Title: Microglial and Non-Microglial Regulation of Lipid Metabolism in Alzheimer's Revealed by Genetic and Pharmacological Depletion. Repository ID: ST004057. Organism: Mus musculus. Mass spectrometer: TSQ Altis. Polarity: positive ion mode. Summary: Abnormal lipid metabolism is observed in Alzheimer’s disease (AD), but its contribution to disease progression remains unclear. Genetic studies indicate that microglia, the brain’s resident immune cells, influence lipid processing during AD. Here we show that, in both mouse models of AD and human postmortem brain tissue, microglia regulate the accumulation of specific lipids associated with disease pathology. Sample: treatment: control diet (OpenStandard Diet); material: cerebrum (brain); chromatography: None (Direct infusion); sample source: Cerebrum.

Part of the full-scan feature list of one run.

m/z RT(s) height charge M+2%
945.7 5 2.1e5 - -
515.2 6 3.8e5 - -
626.5 6 2.5e5 - -
717.9 6 2.3e5 - -
552.0 7 2.7e5 - -
936.8 7 2.4e5 - -
894.6 7 2.3e5 - -
904.2 7 2.2e5 - -
522.0 7 2.2e5 - -
958.9 7 2.2e5 - -
996.0 7 1.9e5 - -
509.3 8 4.3e5 - -
666.7 8 2.4e5 - -
905.0 8 2.3e5 - -
659.6 8 2.3e5 - -
862.3 8 2.2e5 - -
966.1 8 2.1e5 1 -
874.1 8 2.0e5 - -
644.3 8 1.9e5 - -
974.9 8 1.8e5 - -
880.9 8 1.7e5 - -
957.1 8 1.5e5 - -
939.9 8 1.2e5 - -
749.6 9 7.9e5 - -
912.8 9 2.2e5 - -
603.8 9 1.8e5 - -
595.6 10 3.0e5 - -
641.6 10 2.1e5 - -
946.5 10 2.0e5 - -
540.3 10 2.0e5 - -
954.9 10 1.8e5 - -
984.0 10 1.8e5 - -
610.9 11 2.7e5 - -
828.9 11 2.7e5 - -
551.6 11 2.4e5 - -
566.1 11 2.3e5 - -
880.2 11 2.2e5 - -
991.8 11 2.1e5 - -
983.5 11 2.0e5 - -
967.5 11 1.7e5 - -
637.8 11 1.7e5 - -
673.0 12 3.5e5 1 -
653.3 12 3.5e5 - -
599.4 12 2.7e5 - -
830.1 12 2.6e5 - -
831.2 12 2.6e5 - -
585.0 12 2.2e5 - -
632.0 12 2.2e5 - -
887.4 12 2.2e5 - -
654.8 12 2.2e5 - -
904.7 12 2.1e5 - -
531.8 12 2.1e5 - -
971.5 12 2.1e5 1 -
875.0 12 2.0e5 - -
934.8 12 2.0e5 - -
994.8 12 2.0e5 - -
607.8 12 1.8e5 - -
506.8 12 1.7e5 - -
664.0 12 1.5e5 - -
994.2 12 1.5e5 - -
655.5 13 3.4e5 - -
575.0 13 2.5e5 - -
716.0 13 2.3e5 - -
718.8 13 2.2e5 - -
534.2 13 2.1e5 - -
550.8 13 2.1e5 - -
939.1 13 2.1e5 - -
653.8 13 2.1e5 - -
878.1 13 2.1e5 - -
870.2 13 2.1e5 - -
992.1 13 1.9e5 - -
596.1 13 1.9e5 - -
944.2 13 1.9e5 - -
965.4 13 1.9e5 - -
888.1 13 1.6e5 - -
508.6 14 3.1e5 - -
645.9 14 3.1e5 - -
611.6 14 2.9e5 - -
627.1 14 2.7e5 - -
621.7 14 2.2e5 1 -
912.2 14 2.1e5 - -
926.4 14 2.0e5 - -
932.8 14 1.9e5 - -
600.7 14 1.8e5 - -
952.3 14 1.7e5 - -
922.1 14 1.5e5 - -
528.6 14 1.1e5 - -
778.0 15 3.6e5 - -
708.2 15 2.5e5 - -
690.0 15 2.1e5 - -
980.4 15 2.1e5 - -
931.4 15 2.1e5 1 -
901.8 15 2.0e5 1 -
844.0 15 2.0e5 - -
942.0 15 2.0e5 - -
719.8 15 1.9e5 - -
906.3 15 1.8e5 - -
893.5 15 1.0e5 - -
760.6 16 4.0e6 1 -
674.4 16 2.0e6 - -
866.0 16 2.4e5 - -
846.0 16 2.3e5 - -
860.7 16 2.1e5 - -
929.1 16 2.0e5 - -
903.9 16 1.8e5 - -
991.2 16 1.7e5 - -
535.8 16 1.4e5 - -
644.6 16 1.1e5 - -
625.0 17 2.5e5 - -
704.0 17 2.1e5 - -
687.7 17 2.0e5 - -
924.4 17 1.7e5 - -
638.2 17 1.5e5 - -
503.9 17 1.2e5 - -
559.6 18 2.3e5 - -
931.8 18 2.0e5 - -
929.5 18 1.6e5 - -
934.3 18 1.6e5 - -
676.9 18 1.0e5 - -
589.3 19 5.2e5 - -
935.2 19 2.0e5 - -
507.9 19 1.8e5 - -
513.1 19 1.7e5 - -
598.1 19 1.6e5 - -
587.0 19 1.6e5 - -
831.3 19 1.5e5 - -
593.8 19 1.3e5 - -
605.8 19 1.2e5 - -
665.8 19 1.2e5 - -
802.5 20 6.0e5 1 -
661.6 20 4.6e5 1 -
509.2 20 2.1e5 - -
930.2 20 1.7e5 - -
668.1 20 1.2e5 - -
964.5 20 1.1e5 - -
902.1 20 9.7e4 - -
956.6 20 9.1e4 - -
948.5 20 8.5e4 - -
798.5 21 8.9e5 1 -
723.6 21 2.9e5 - -
712.4 21 2.2e5 - -
864.5 21 2.2e5 - -
865.4 21 2.1e5 1 -
661.2 21 1.3e5 - -
874.2 21 1.2e5 - -
960.8 21 9.9e4 - -
619.7 21 9.5e4 - -
954.1 21 8.3e4 - -
568.9 22 1.4e5 - -
728.6 22 1.3e5 - -
597.4 22 9.8e4 - -
560.0 22 9.3e4 - -
913.4 23 1.2e5 - -
829.5 23 1.2e5 - -
505.4 23 1.2e5 - -
587.7 23 1.1e5 - -
884.7 23 1.0e5 - -
823.0 24 1.4e5 - -
779.9 24 1.3e5 - -
586.1 24 1.3e5 - -
727.0 24 1.2e5 - -
657.2 24 1.1e5 - -
886.9 24 1.0e5 - -
875.8 24 9.2e4 - -
650.0 25 1.4e5 - -
628.9 25 1.2e5 - -
618.9 25 1.0e5 - -
883.0 25 1.0e5 - -
628.0 25 1.0e5 - -
970.8 25 9.0e4 - -
665.5 26 1.4e5 - -
705.7 26 1.4e5 - -
685.8 26 1.2e5 - -
859.0 26 1.1e5 - -
877.6 26 1.1e5 - -
645.2 26 9.0e4 - -
612.8 26 8.9e4 - -
686.8 26 8.7e4 - -
596.4 26 8.6e4 - -
566.6 26 8.5e4 - -
598.3 26 8.4e4 - -
826.2 27 1.5e5 - -
727.6 27 9.9e4 - -
678.1 27 8.8e4 - -
752.6 28 2.3e5 - -
533.4 28 1.5e5 - -
611.8 28 1.2e5 - -
897.4 28 1.1e5 - -
630.7 28 8.9e4 - -
561.5 29 1.4e5 - -
707.7 29 1.3e5 - -
589.7 29 1.2e5 - -
615.7 29 1.1e5 - -
616.8 29 8.5e4 - -
781.1 30 1.8e5 - -
691.0 30 1.2e5 - -
730.7 30 1.1e5 - -
745.1 30 1.1e5 - -
535.4 30 9.5e4 - -
579.2 30 9.2e4 - -
606.5 31 1.4e5 - -
571.4 31 9.0e4 - -
676.6 32 1.1e5 - -
743.9 32 9.8e4 - -
511.3 32 9.3e4 - -
864.7 32 9.2e4 - -
932.3 32 8.5e4 - -
687.3 32 8.4e4 - -
893.0 32 8.1e4 - -
581.8 33 9.5e4 - -
592.9 33 8.2e4 - -
933.2 33 8.1e4 - -
853.8 34 1.0e5 - -
599.3 34 1.0e5 - -
943.6 34 8.8e4 - -
903.5 34 8.8e4 - -
733.6 35 1.2e5 - -
868.6 35 8.9e4 - -
846.1 36 8.4e4 - -
529.7 36 8.1e4 - -
723.4 37 2.1e5 - -
712.8 37 1.4e5 - -
717.7 37 9.8e4 - -
644.8 37 8.9e4 - -
872.3 37 8.6e4 - -
576.9 38 9.3e4 - -
673.3 38 9.1e4 - -
628.6 38 8.7e4 - -
864.4 39 9.1e4 - -
632.5 39 8.3e4 - -
845.3 41 9.1e4 - -
915.5 41 8.5e4 - -
714.0 41 8.1e4 - -
730.5 42 1.3e5 - -
731.8 42 1.1e5 - -
854.3 42 8.3e4 - -
778.4 44 1.8e5 - -
692.1 44 1.1e5 - -
709.2 45 8.8e4 - -
747.8 48 1.0e5 - -
915.1 48 8.5e4 - -
745.2 49 9.6e4 - -
621.2 50 8.3e4 - -
652.7 51 8.9e4 - -
803.2 54 1.4e5 - -
899.9 55 8.3e4 - -
748.6 59 1.1e5 - -
708.2 59 9.0e4 - -
861.7 60 9.4e4 - -
772.4 301 3.7e5 1 -
655.5 301 1.7e5 - -
656.3 301 1.6e5 - -
720.6 301 1.4e5 1 -
992.5 301 1.2e5 1 -
605.2 301 1.1e5 - -
851.8 301 1.0e5 - -
922.2 301 9.9e4 1 -
916.6 301 9.3e4 - -
931.0 301 8.8e4 - -
963.5 301 8.8e4 - -
825.0 302 3.1e5 - -
714.4 302 2.7e5 1 -
722.5 302 2.0e5 - -
826.6 302 1.9e5 1 -
877.6 302 1.1e5 - -
727.6 302 1.1e5 - -
917.3 302 9.9e4 - -
716.0 302 9.6e4 - -
912.6 302 9.6e4 - -
864.5 302 9.2e4 - -
626.3 302 9.1e4 - -
621.1 302 9.0e4 - -
662.1 302 8.7e4 - -
608.2 302 8.6e4 - -
673.4 302 8.6e4 - -
884.1 302 8.6e4 - -
664.7 302 8.4e4 - -
980.1 302 8.4e4 1 -
875.7 302 8.1e4 - -
706.5 303 2.3e5 - -
747.4 303 1.6e5 - -
847.4 303 1.3e5 - -
830.6 303 1.2e5 - -
668.5 303 1.0e5 - -
637.0 303 1.0e5 - -
618.5 303 1.0e5 - -
633.7 303 9.9e4 - -
641.2 303 9.8e4 - -
865.4 303 9.0e4 - -
820.2 303 9.0e4 - -
881.6 303 8.8e4 1 -
667.1 303 8.7e4 - -
914.3 303 8.6e4 - -
857.5 303 8.5e4 - -
711.9 303 8.5e4 - -
779.6 304 3.7e5 - -
606.3 304 2.2e5 - -
746.2 304 1.7e5 - -
822.8 304 1.6e5 - -
607.7 304 1.4e5 - -
645.8 304 1.2e5 - -
749.2 304 1.2e5 1 -
908.2 304 1.1e5 - -
677.7 304 9.7e4 - -
851.4 304 8.8e4 - -
623.1 304 8.6e4 - -
936.0 304 8.5e4 - -
952.8 304 8.5e4 1 -
649.4 304 8.3e4 - -
824.4 305 2.4e5 - -
776.7 305 2.3e5 - -
753.0 305 1.7e5 - -
686.4 305 1.4e5 - -
685.0 305 1.3e5 - -
606.7 305 1.1e5 - -
609.3 305 1.0e5 - -
688.8 305 9.8e4 - -
614.4 305 9.3e4 - -
915.1 305 8.8e4 - -
964.3 305 8.5e4 1 -
863.1 305 8.2e4 - -
879.6 305 8.2e4 - -
692.5 305 2.3e5 - -
778.0 305 1.7e5 1 -
860.3 305 1.5e5 - -
927.9 305 1.5e5 - -
731.9 305 1.4e5 - -
927.1 305 1.3e5 - -
725.8 305 1.2e5 - -
859.7 305 1.1e5 - -
699.7 305 1.0e5 - -
620.4 305 1.0e5 - -
838.1 305 1.0e5 - -
721.0 305 9.1e4 - -
943.6 305 8.4e4 - -
600.3 305 8.4e4 - -
939.0 305 8.2e4 - -
672.2 305 8.2e4 - -
653.4 306 3.2e5 1 -
759.5 306 2.1e5 - -
652.5 306 1.3e5 - -
829.1 306 1.0e5 - -
689.7 306 1.0e5 - -
659.3 306 9.3e4 - -
690.7 306 9.1e4 - -
630.1 306 8.3e4 - -
897.9 306 8.3e4 - -
920.5 306 8.1e4 - -
728.2 306 8.1e4 - -
621.3 307 2.2e5 - -
622.2 307 2.0e5 - -
804.2 307 1.7e5 - -
733.4 307 1.2e5 - -
831.3 307 1.0e5 - -
687.3 307 1.0e5 - -
628.3 307 1.0e5 - -
615.1 307 9.4e4 - -
672.9 307 9.1e4 - -
665.6 307 8.9e4 - -
676.0 307 8.8e4 - -
663.7 307 8.3e4 - -
688.3 307 8.3e4 - -
888.4 307 8.3e4 - -
852.6 308 1.9e5 1 -
935.5 308 1.7e5 1 -
852.1 308 1.3e5 - -
679.0 308 1.2e5 - -
703.3 308 1.0e5 - -
647.3 308 9.7e4 - -
691.6 308 9.4e4 - -
678.1 308 9.0e4 - -
604.2 308 8.3e4 - -
651.5 309 2.1e5 - -
746.9 309 1.2e5 - -
960.8 309 9.8e4 1 -
959.8 309 9.5e4 - -
862.7 309 9.1e4 - -
872.1 309 8.8e4 - -
898.4 309 8.4e4 - -
661.1 309 8.2e4 - -
964.6 309 8.2e4 - -
856.5 309 1.6e5 - -
637.5 309 1.3e5 - -
855.6 309 1.3e5 - -
710.1 309 1.2e5 - -
941.7 309 1.0e5 - -
899.0 309 1.0e5 - -
822.1 309 8.8e4 - -
826.2 309 8.3e4 - -
862.2 309 8.2e4 - -
679.5 310 4.5e5 - -
610.2 310 1.7e5 - -
611.4 310 1.5e5 - -
678.6 310 1.4e5 - -
683.4 310 1.2e5 - -
885.1 310 8.9e4 - -
629.7 310 8.4e4 - -
712.4 311 3.4e5 - -
777.5 311 3.0e5 - -
631.4 311 1.9e5 - -
